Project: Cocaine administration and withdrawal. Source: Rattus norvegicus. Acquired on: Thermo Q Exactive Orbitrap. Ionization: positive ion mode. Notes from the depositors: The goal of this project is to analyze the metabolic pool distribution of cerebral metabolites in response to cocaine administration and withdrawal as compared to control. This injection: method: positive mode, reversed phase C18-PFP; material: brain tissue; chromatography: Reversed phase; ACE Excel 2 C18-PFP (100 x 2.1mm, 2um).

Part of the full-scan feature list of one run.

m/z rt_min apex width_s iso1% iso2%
97.0 0.50 3.5e4 8 - -
154.6 0.51 9.5e4 4 - -
155.0 0.53 8.4e4 4 - -
308.3 0.53 5.1e4 4 - -
401.6 0.54 5.5e4 3 - -
254.7 0.54 5.1e4 2 - -
456.7 0.54 3.3e4 2 - -
142.3 0.54 3.0e4 3 - -
120.1 0.55 1.4e5 3 - -
248.8 0.55 1.1e5 4 - -
400.5 0.55 1.0e5 3 - -
176.9 0.55 9.3e4 4 - -
247.9 0.55 7.7e4 4 - -
554.7 0.55 5.8e4 2 - -
260.8 0.55 5.1e4 4 - -
262.8 0.55 4.9e4 4 - -
231.1 0.55 4.3e4 3 - -
446.0 0.55 4.2e4 6 - -
192.0 0.55 4.2e4 4 - -
516.5 0.55 4.1e4 3 - -
486.2 0.55 3.9e4 7 - -
444.5 0.55 3.8e4 3 - -
431.6 0.55 3.8e4 2 - -
460.2 0.55 3.6e4 3 - -
641.0 0.55 3.5e4 5 - -
303.7 0.55 3.4e4 2 - -
676.8 0.55 3.1e4 2 - -
553.2 0.55 3.0e4 3 - -
438.1 0.55 3.0e4 3 - -
517.4 0.55 3.0e4 6 - -
514.8 0.55 6.2e4 2 - -
205.1 0.55 5.2e4 7 - -
416.1 0.55 5.0e4 4 - -
174.0 0.55 4.7e4 4 - -
403.5 0.55 4.5e4 3 - -
194.0 0.55 4.5e4 3 - -
655.2 0.55 4.1e4 2 - -
348.6 0.55 3.6e4 4 - -
206.2 0.55 3.4e4 5 - -
665.2 0.55 3.2e4 3 - -
